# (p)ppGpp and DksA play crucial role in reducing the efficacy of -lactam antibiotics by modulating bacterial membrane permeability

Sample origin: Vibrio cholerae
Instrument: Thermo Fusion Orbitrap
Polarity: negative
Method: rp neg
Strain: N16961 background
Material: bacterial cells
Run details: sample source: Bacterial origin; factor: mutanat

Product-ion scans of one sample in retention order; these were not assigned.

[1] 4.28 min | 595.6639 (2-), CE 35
# Mass | Height
78.959 | 43
88.040 | 3
96.969 | 8
111.020 | 13
127.051 | 3
128.035 | 3
158.925 | 25
176.936 | 5
207.077 | 4
272.957 | 16
305.018 | 6
323.029 | 8
384.984 | 16
402.995 | 31
442.194 | 9
460.204 | 3
586.658 | 6
595.663 | 100
603.262 | 11
604.266 | 4
788.331 | 10
789.335 | 3

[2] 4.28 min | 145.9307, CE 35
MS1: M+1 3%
# Mass | Height
54.062 | 23
55.040 | 25
61.988 | 100
66.961 | 27
70.001 | 22
98.918 | 23

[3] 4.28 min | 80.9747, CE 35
# Mass | Height
52.136 | 100
57.277 | 93
65.734 | 89
70.449 | 76
79.351 | 91

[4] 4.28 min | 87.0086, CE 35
# Mass | Height
50.957 | 81
51.037 | 89
51.992 | 76
57.708 | 91
60.197 | 100

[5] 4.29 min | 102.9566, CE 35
# Mass | Height
56.630 | 93
60.663 | 95
62.054 | 89
70.459 | 100
75.065 | 100
93.297 | 98
100.439 | 93

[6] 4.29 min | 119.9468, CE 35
# Mass | Height
52.987 | 9
61.988 | 100
62.505 | 9

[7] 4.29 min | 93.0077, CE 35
# Mass | Height
58.121 | 92
67.629 | 89
69.101 | 100
72.654 | 89
84.975 | 100
89.811 | 87
91.347 | 85

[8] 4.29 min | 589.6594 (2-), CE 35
# Mass | Height
57.727 | 13
78.959 | 89
96.969 | 14
111.020 | 16
115.594 | 14
116.071 | 14
128.035 | 23
158.925 | 46
173.556 | 40
258.597 | 14
272.957 | 28
323.029 | 19
384.985 | 29
389.826 | 14
402.995 | 45
404.000 | 15
459.587 | 14
580.148 | 14
589.658 | 100
723.506 | 14
775.312 | 15
860.148 | 15

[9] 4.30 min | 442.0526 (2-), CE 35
# Mass | Height
70.199 | 16
74.007 | 41
78.959 | 100
79.522 | 19
80.711 | 21
85.801 | 17
102.740 | 22
104.080 | 20
117.219 | 21
134.047 | 24
169.580 | 17
177.660 | 19
209.910 | 18
240.888 | 18
282.318 | 18
490.348 | 18
750.516 | 20

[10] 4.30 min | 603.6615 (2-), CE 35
# Mass | Height
51.003 | 15
55.384 | 17
70.489 | 18
75.845 | 16
78.959 | 56
87.707 | 18
111.020 | 26
149.989 | 20
150.004 | 23
158.925 | 21
173.544 | 49
211.279 | 15
381.982 | 16
402.994 | 28
603.663 | 100
610.709 | 18
764.377 | 17
841.370 | 17
974.731 | 18
1101.554 | 16
1114.300 | 16
1192.885 | 19

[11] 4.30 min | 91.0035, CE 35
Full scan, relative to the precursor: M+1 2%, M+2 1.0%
# Mass | Height
50.252 | 80
52.394 | 98
59.313 | 100
77.155 | 84
87.662 | 91

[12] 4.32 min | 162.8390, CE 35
# Mass | Height
61.988 | 73
62.093 | 36
62.987 | 40
87.940 | 39
106.028 | 41
118.992 | 50
162.839 | 100
